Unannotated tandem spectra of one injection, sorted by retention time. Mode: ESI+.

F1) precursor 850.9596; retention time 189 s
155.048;128,169.103;262,173.061;175,254.129;152,257.107;159,266.094;166,284.106;137,337.173;355,355.184;278,365.171;250,383.181;156,396.251;148,422.194;999,423.198;229,440.207;269,525.299;346,535.285;406,553.296;978,554.299;356,574.807;184,621.338;171,850.960;779

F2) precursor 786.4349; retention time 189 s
86.049;101,155.047;363,169.101;98,173.060;111,189.057;106,213.097;152,217.108;144,226.094;157,226.130;201,245.105;209,254.128;173,311.155;401,360.179;301,371.147;133,396.251;837,397.252;225,424.247;656,425.250;179,574.806;277,575.309;189,750.433;105,786.436;999

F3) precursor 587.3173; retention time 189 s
70.013;167,86.048;108,120.041;97,127.047;460,155.047;999,156.049;122,183.119;457,184.123;74,189.095;89,211.118;327,217.107;100,229.131;107,244.107;138,263.120;392,284.121;150,286.158;649,287.162;110,302.131;91,320.146;216,325.171;83,399.194;76,587.318;247

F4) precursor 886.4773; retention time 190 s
86.049;57,244.106;132,270.125;59,337.173;239,338.177;70,355.183;68,365.170;187,394.199;60,422.195;999,423.199;269,440.207;64,507.289;142,525.297;89,530.296;59,535.284;414,536.288;114,553.294;236,554.296;81,618.327;217,618.825;187,624.337;73,886.481;205

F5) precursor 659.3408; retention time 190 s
86.048;182,116.029;121,120.040;234,129.064;117,141.066;170,169.065;315,171.044;124,199.081;211,201.096;150,211.118;143,227.078;364,229.096;149,229.131;176,244.106;205,244.143;149,245.103;186,256.147;128,316.148;114,344.168;999,345.172;192,491.246;116,659.342;405

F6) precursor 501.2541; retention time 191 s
70.013;160,120.040;58,133.023;80,136.038;76,155.047;165,183.119;138,213.061;205,217.108;72,230.090;999,231.092;112,233.106;109,240.149;44,245.106;78,252.113;96,261.103;122,301.175;45,337.210;261,338.214;52,365.207;130,399.194;48,408.183;66,476.249;40

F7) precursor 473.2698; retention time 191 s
70.013;444,86.048;83,98.015;150,120.041;643,126.016;182,167.085;113,183.120;106,195.084;133,217.108;999,218.111;179,229.132;179,245.107;526,246.109;103,263.119;152,279.151;595,280.155;121,342.169;93,360.179;189,361.183;84,376.212;621,377.215;118,473.271;740

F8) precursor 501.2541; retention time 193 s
70.013;155,120.040;71,133.023;72,136.038;78,155.047;198,183.119;142,213.061;197,217.108;65,230.090;999,231.093;118,233.105;110,240.148;60,245.106;81,252.113;96,261.103;122,301.175;58,337.209;270,338.214;40,365.206;131,399.193;44,408.183;60,476.251;43

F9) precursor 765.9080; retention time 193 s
120.040;40,127.047;40,155.047;173,183.120;36,229.131;999,230.090;78,230.134;133,261.102;35,302.133;98,303.135;30,337.209;85,365.207;84,376.212;76,399.194;43,422.194;71,512.287;31,530.294;532,531.297;159,532.298;42,594.323;148,595.322;43,744.404;27

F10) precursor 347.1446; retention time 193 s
70.013;79,91.008;225,110.030;91,119.009;232,120.041;76,136.038;999,137.041;84,147.009;102,223.132;80,251.127;49,258.094;43,267.096;40,271.109;71,272.115;168,276.098;73,300.123;75,301.127;135,310.135;252,319.141;92,323.126;40,324.135;59,333.138;37

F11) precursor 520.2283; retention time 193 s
120.040;102,136.038;267,229.129;76,372.658;105,391.672;309,392.173;194,394.185;236,394.687;140,422.193;98,430.179;104,438.693;90,454.201;101,462.712;103,463.207;213,463.707;105,475.721;999,476.221;689,476.724;140,511.715;527,512.215;317,512.723;157,520.231;348

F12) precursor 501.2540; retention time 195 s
70.013;165,120.041;83,133.023;70,136.038;112,155.047;191,183.120;164,213.061;212,217.108;62,229.130;61,230.090;999,231.090;112,233.106;114,240.149;55,245.107;81,252.112;107,261.103;124,263.118;75,337.210;263,338.212;59,365.206;133,399.194;67,408.182;90

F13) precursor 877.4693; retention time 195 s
120.040;96,187.079;91,189.058;107,229.131;333,244.106;189,263.120;76,337.176;212,365.169;180,394.197;129,417.204;117,422.195;999,423.194;194,440.246;79,470.255;173,507.290;124,530.298;294,535.284;336,536.289;116,608.339;148,610.327;252,610.827;163,875.421;77

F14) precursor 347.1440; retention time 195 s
70.013;225,86.048;135,91.008;346,110.028;681,114.050;113,119.008;188,120.041;105,128.068;101,136.038;999,169.102;178,178.102;315,223.131;942,224.136;110,227.151;337,229.130;310,251.128;561,255.147;229,272.116;202,276.099;138,301.125;206,310.135;469,319.141;200

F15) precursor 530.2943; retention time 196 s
70.013;101,120.040;67,127.048;354,128.051;24,155.047;507,156.051;44,183.119;35,217.108;34,229.131;999,230.134;132,231.138;12,245.107;23,256.124;11,274.136;33,284.121;76,285.124;15,302.133;54,303.137;13,371.197;13,376.212;29,399.193;17,530.294;20

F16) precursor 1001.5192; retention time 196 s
230.090;92,233.105;28,261.103;51,337.210;129,365.206;193,366.210;35,408.184;33,440.241;29,505.241;30,512.284;28,528.280;26,562.265;29,594.325;349,595.324;121,596.327;30,741.398;61,742.394;27,744.411;61,772.409;144,773.410;65,984.492;36,1001.520;999

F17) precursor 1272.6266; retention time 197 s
212.077;179,229.130;365,230.135;68,270.125;45,440.244;999,441.248;261,471.204;57,530.289;51,534.214;116,553.330;70,647.303;91,720.289;92,805.379;47,806.382;38,815.363;47,833.375;462,834.380;177,835.380;64,1044.473;65,1045.472;52,1086.556;82,1272.626;353

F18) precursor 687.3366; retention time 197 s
70.013;62,86.048;56,110.029;46,120.041;53,171.043;59,183.119;73,189.058;63,211.118;46,212.077;107,217.057;128,223.130;51,227.077;60,229.131;999,230.135;122,251.129;101,288.102;84,439.286;109,440.243;143,461.278;67,534.217;118,684.354;50,685.368;234

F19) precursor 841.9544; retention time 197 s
70.013;74,86.049;92,143.082;89,173.060;105,229.131;273,244.108;110,245.107;77,337.173;216,365.173;206,394.199;74,422.195;999,423.200;228,440.241;96,507.291;120,535.285;297,536.286;95,537.299;100,538.305;85,574.807;208,575.306;205,575.803;80,840.430;98

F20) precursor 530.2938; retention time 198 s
70.013;116,86.049;16,120.041;81,127.047;387,128.051;25,136.038;15,155.048;559,156.050;54,183.119;37,217.109;40,229.131;999,230.135;136,245.106;21,274.136;28,284.121;69,285.126;12,302.133;53,371.194;13,376.212;31,399.192;27,530.295;15

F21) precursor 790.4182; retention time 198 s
120.041;88,136.039;67,155.047;92,217.109;57,229.131;454,230.134;53,233.105;131,245.106;78,261.103;194,286.158;239,287.161;32,337.210;38,383.218;999,384.221;217,390.170;40,408.184;95,505.240;55,530.294;149,531.295;42,562.265;63,627.351;61,790.419;937

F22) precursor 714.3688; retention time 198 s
70.013;18,86.049;27,130.011;28,143.082;14,147.041;139,155.047;19,226.098;15,227.081;50,229.131;30,230.091;14,244.107;999,245.110;113,246.112;17,261.105;18,263.121;18,337.209;48,357.201;35,365.204;38,413.193;17,656.328;47,657.330;14,712.417;17

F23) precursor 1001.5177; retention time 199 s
120.040;62,229.131;72,230.089;78,244.106;50,270.124;53,337.209;158,365.208;152,440.244;48,594.322;319,595.322;160,600.355;60,649.329;50,677.326;126,678.331;45,744.416;64,772.406;125,773.406;65,790.420;58,887.476;67,984.489;96,985.490;51,1001.520;999

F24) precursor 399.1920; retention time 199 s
70.013;125,82.016;54,84.032;32,86.048;43,109.033;999,110.035;75,120.040;92,121.042;32,132.041;27,136.038;75,144.009;31,155.046;29,206.101;41,217.110;58,218.111;26,229.131;36,234.109;36,245.105;40,263.120;32,275.120;237,276.121;47,372.181;61

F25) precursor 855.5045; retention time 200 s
169.101;22,197.101;48,199.080;31,263.119;126,296.180;57,298.159;164,299.161;24,360.180;999,361.183;224,362.186;31,369.238;52,395.255;36,397.235;346,398.238;73,459.254;57,468.312;65,478.297;50,496.308;405,497.312;116,498.314;21,593.365;34,855.505;209

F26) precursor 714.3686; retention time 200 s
70.012;45,130.010;24,147.041;160,155.047;21,183.121;21,211.117;22,226.096;19,227.079;56,229.129;40,244.107;999,245.109;130,246.110;19,261.101;19,300.103;21,337.210;41,357.199;25,360.182;23,365.208;53,413.194;18,656.329;35,712.416;24,714.378;21

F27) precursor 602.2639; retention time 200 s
70.013;169,86.048;42,116.029;184,120.040;110,167.049;140,183.119;27,215.059;44,217.108;999,218.111;136,229.130;48,243.056;49,245.106;373,246.110;66,257.075;69,263.118;146,312.123;25,340.119;400,341.120;84,360.179;175,361.184;30,459.200;91,487.196;35

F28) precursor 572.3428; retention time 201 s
70.013;174,98.015;54,120.040;126,126.016;107,169.102;371,195.086;60,197.101;294,217.108;185,229.132;54,245.105;210,246.105;82,263.121;62,279.152;190,294.163;61,302.134;137,342.169;78,360.179;97,376.211;330,377.215;65,473.270;999,474.273;260,572.344;110

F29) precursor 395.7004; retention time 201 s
70.013;646,86.048;131,109.033;298,120.040;367,127.047;141,136.038;999,144.009;112,155.047;329,217.107;815,218.110;100,229.130;557,230.134;116,233.104;490,245.105;773,246.109;169,261.102;618,275.118;121,286.158;122,290.134;129,302.130;183,318.130;224,383.216;147

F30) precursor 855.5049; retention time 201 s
169.102;24,197.101;60,199.080;37,263.119;154,264.122;23,296.180;67,298.159;193,299.162;32,360.180;999,361.183;226,362.186;29,369.239;61,395.256;41,397.235;377,398.238;83,459.254;60,468.313;68,478.297;50,496.309;386,497.312;106,593.365;34,855.505;180

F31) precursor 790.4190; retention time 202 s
120.040;70,136.039;71,155.047;98,217.108;50,229.131;472,230.134;71,233.105;149,245.106;73,261.103;203,286.158;247,287.161;41,337.210;37,383.218;999,384.221;222,390.170;39,408.183;99,505.240;58,530.294;158,531.297;50,562.264;60,627.350;65,790.419;923

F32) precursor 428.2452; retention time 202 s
70.013;354,72.029;105,169.102;219,171.081;226,171.117;70,197.101;375,198.105;65,199.080;448,199.116;101,263.119;796,264.122;122,280.149;160,296.180;340,297.183;94,298.159;999,299.162;190,360.178;290,369.238;248,379.225;91,395.256;160,397.235;985,398.238;213

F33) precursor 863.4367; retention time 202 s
120.040;99,169.065;223,199.080;71,227.078;303,229.130;161,245.105;74,263.118;149,316.152;134,322.162;83,326.156;378,360.179;108,374.160;78,413.212;74,433.201;303,445.235;71,473.234;141,542.260;105,548.269;471,549.273;119,613.335;76,641.329;224,863.437;999

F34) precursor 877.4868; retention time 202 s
136.039;9,201.096;8,217.107;8,226.096;7,229.128;15,244.106;8,245.106;8,263.117;8,326.190;8,360.179;29,408.184;8,473.269;8,549.262;9,686.386;14,730.414;22,731.417;8,790.422;7,833.459;126,834.464;66,835.463;19,849.425;9,877.486;999

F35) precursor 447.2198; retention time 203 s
70.013;62,116.029;99,120.040;297,136.038;37,155.047;52,245.106;41,261.103;34,263.120;38,280.131;45,303.137;107,323.156;45,328.662;60,342.659;112,351.173;32,351.666;999,352.168;363,352.668;88,418.210;32,425.205;520,425.707;300,426.208;69,447.219;61

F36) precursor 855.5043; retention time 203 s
169.102;23,197.101;57,199.080;38,263.119;150,264.122;24,296.180;70,298.159;197,299.162;30,360.180;999,361.183;224,362.185;28,369.238;61,395.255;38,397.235;376,398.238;88,459.254;54,468.312;69,478.298;50,496.308;374,497.312;111,593.365;32,855.504;167

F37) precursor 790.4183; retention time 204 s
120.040;82,136.039;74,155.048;91,217.108;58,229.131;474,230.134;65,233.105;140,245.105;82,261.102;207,286.158;231,287.161;44,337.209;42,383.218;999,384.221;222,390.170;41,408.181;103,505.238;59,530.294;151,531.298;50,562.263;55,627.349;53,790.418;876

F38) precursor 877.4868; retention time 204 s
211.118;54,229.131;44,244.106;26,247.133;31,275.130;39,326.193;40,360.180;29,408.179;82,485.280;27,521.265;43,549.264;112,550.266;44,552.372;31,574.352;28,600.352;55,730.420;30,759.409;43,833.458;117,834.465;67,874.474;104,875.477;47,877.486;999

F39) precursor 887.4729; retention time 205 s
120.041;58,155.047;63,183.119;68,211.119;70,229.130;79,233.106;56,244.107;53,245.106;54,261.103;95,337.210;281,338.213;57,365.205;407,366.209;84,480.276;569,481.279;103,505.242;49,552.375;79,627.352;113,744.416;50,772.411;162,773.407;70,887.474;999

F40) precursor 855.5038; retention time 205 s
169.101;25,197.100;57,199.080;33,263.119;145,264.123;25,296.179;62,298.159;186,299.162;32,360.179;999,361.183;225,362.187;27,369.238;59,395.255;40,397.234;373,398.238;80,459.253;55,468.313;67,478.298;51,496.308;386,497.311;107,593.365;30,855.503;157

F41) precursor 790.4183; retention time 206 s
120.040;66,136.038;73,155.048;118,217.108;51,229.131;537,230.133;79,233.104;179,245.105;86,261.103;243,286.158;285,337.210;46,365.205;45,383.218;999,384.221;218,390.171;45,408.183;87,505.238;63,530.293;145,531.293;52,562.265;80,627.349;62,790.419;775

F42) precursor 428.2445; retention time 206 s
70.013;426,72.030;86,129.063;159,169.102;206,171.081;291,171.116;92,197.101;412,199.081;415,199.116;82,263.118;733,264.123;135,280.147;246,296.179;397,298.160;886,299.165;175,360.175;171,369.240;236,370.242;89,379.222;103,395.258;162,397.236;999,398.239;160

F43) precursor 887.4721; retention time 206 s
155.048;66,183.119;84,211.118;93,229.129;102,233.104;81,245.105;60,252.112;62,261.104;99,337.209;303,338.211;61,365.206;384,366.211;73,383.218;107,480.275;427,481.277;126,482.291;59,552.375;75,562.264;65,627.350;139,772.410;134,773.408;79,887.475;999

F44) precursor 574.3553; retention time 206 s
70.013;43,110.028;21,116.030;32,120.040;31,129.063;26,155.047;22,183.120;25,187.079;42,217.108;29,229.131;68,251.122;18,266.071;21,302.130;18,318.202;36,364.208;57,372.120;28,376.210;16,460.282;17,461.268;375,462.269;100,473.271;39,574.357;999

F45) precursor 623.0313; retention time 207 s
229.130;82,289.926;37,331.939;71,351.947;66,353.945;54,393.960;146,395.955;37,413.968;109,415.965;115,455.980;135,457.978;55,475.986;179,477.983;284,540.003;777,541.006;78,558.015;252,623.033;999

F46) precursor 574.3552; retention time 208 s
70.014;39,86.048;40,110.029;40,116.029;53,120.040;44,129.064;34,144.009;23,183.119;26,187.080;28,197.102;25,215.114;25,229.131;87,230.090;42,245.103;40,318.205;25,364.204;60,461.267;346,462.269;117,463.273;22,473.271;23,572.029;24,574.356;999

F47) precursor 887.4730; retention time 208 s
199.080;131,201.097;197,211.118;140,229.130;459,230.090;139,233.104;135,244.109;141,245.105;179,261.100;132,263.116;164,326.195;153,337.208;290,365.207;549,383.219;672,384.221;198,480.277;543,481.282;274,482.293;275,627.350;460,628.362;175,772.407;196,887.476;999

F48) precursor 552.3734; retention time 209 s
70.013;96,86.049;68,98.015;15,126.015;23,155.120;12,183.119;358,184.123;45,211.118;494,212.122;60,229.131;999,230.134;132,231.136;13,255.149;11,296.217;11,306.201;35,324.213;106,325.216;20,342.226;50,343.228;10,421.274;26,439.285;36,552.373;108

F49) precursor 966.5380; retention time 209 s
169.102;13,197.100;12,263.119;89,264.122;14,296.180;11,310.124;14,360.180;999,361.183;219,362.185;29,381.203;36,409.199;128,410.203;25,459.254;39,460.258;13,480.276;43,481.278;12,508.273;218,509.276;59,510.278;12,607.345;105,608.349;37

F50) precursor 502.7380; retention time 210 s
120.040;430,287.120;60,323.154;81,358.657;139,359.158;54,371.665;71,380.672;106,384.183;59,396.693;135,397.193;66,407.186;394,407.688;158,420.194;144,420.695;65,429.200;750,429.703;445,430.204;132,474.198;61,480.725;192,481.227;122,493.734;68,502.739;999

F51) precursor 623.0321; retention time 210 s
289.926;40,331.938;78,351.946;62,353.942;44,393.960;129,413.966;109,415.964;95,455.980;136,457.974;41,475.987;176,477.983;307,540.003;778,541.010;87,558.016;270,623.031;999

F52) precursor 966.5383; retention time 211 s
169.102;18,197.101;17,263.119;107,264.122;15,296.180;13,310.123;18,360.180;999,361.183;222,362.186;28,381.202;45,409.199;150,410.202;34,459.254;37,460.257;11,480.277;51,481.279;12,508.272;218,509.276;60,607.345;96,608.348;33

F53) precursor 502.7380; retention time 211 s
120.040;550,287.122;78,323.152;76,349.651;70,358.657;151,371.666;101,380.672;102,384.181;62,396.692;124,397.192;64,407.186;430,407.688;229,420.194;164,420.698;63,429.200;743,429.702;449,430.204;115,474.195;62,480.724;212,481.227;128,493.732;87,502.738;999

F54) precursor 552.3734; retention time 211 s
70.013;102,86.049;79,98.015;12,126.017;31,155.120;17,183.119;363,184.123;42,211.118;497,212.120;52,229.131;999,230.134;133,231.135;17,255.148;10,296.213;11,306.198;42,324.215;98,325.215;25,342.226;46,343.230;17,421.275;23,439.284;35,552.373;107

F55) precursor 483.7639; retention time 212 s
70.013;199,140.034;195,169.102;480,185.064;134,197.100;565,213.060;79,263.119;999,264.120;190,292.111;120,294.165;94,296.180;618,310.122;236,360.179;757,361.183;214,367.260;82,381.202;219,393.239;176,395.256;612,396.258;110,409.198;338,410.202;101,480.271;75

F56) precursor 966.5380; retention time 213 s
169.101;19,195.085;12,197.101;15,263.119;114,264.121;17,296.180;12,310.124;20,360.179;999,361.183;215,362.186;29,381.202;43,382.204;10,409.199;151,410.202;33,459.254;36,480.277;49,481.278;14,508.273;220,509.275;55,510.279;11,607.345;95,608.349;32

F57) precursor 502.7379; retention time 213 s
70.013;92,120.040;582,287.122;85,323.156;80,349.652;87,358.656;161,359.158;73,371.663;129,380.671;192,396.692;125,397.194;76,407.186;429,407.687;265,420.194;174,420.698;76,429.200;850,429.702;438,430.201;130,480.724;236,481.227;144,493.733;84,502.739;999

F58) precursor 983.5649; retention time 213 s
169.101;15,197.101;14,263.119;70,296.177;10,360.179;999,361.183;195,362.185;22,381.203;23,409.197;101,410.202;24,459.254;48,460.251;12,480.278;40,481.280;13,508.273;204,509.273;57,510.275;11,607.345;118,608.348;39,960.459;24,961.459;17

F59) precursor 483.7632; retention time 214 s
70.014;544,140.036;341,169.102;760,185.065;133,197.100;645,263.119;931,264.118;203,292.113;185,294.164;124,296.179;651,297.181;137,310.125;247,335.225;227,360.179;999,361.182;249,367.260;115,381.202;307,393.237;213,395.255;732,396.258;181,409.200;416,410.260;142

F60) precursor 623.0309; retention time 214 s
229.132;45,289.926;54,331.939;92,351.947;70,393.961;158,413.968;111,415.963;118,455.978;166,457.976;41,475.988;200,477.982;335,540.003;808,541.006;90,558.016;294,623.032;999

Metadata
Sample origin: Pseudomonas fluorescens
MS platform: impact HD
Preparation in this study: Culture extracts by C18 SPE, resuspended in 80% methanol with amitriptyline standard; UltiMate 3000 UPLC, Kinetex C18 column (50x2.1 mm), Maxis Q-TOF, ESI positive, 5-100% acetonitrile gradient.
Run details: setting: growth temperature 28 C; medium: DSMZ medium 514; extract: methanol; strain: DSM 106121
Dataset: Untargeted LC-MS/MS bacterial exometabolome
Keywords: Natural products
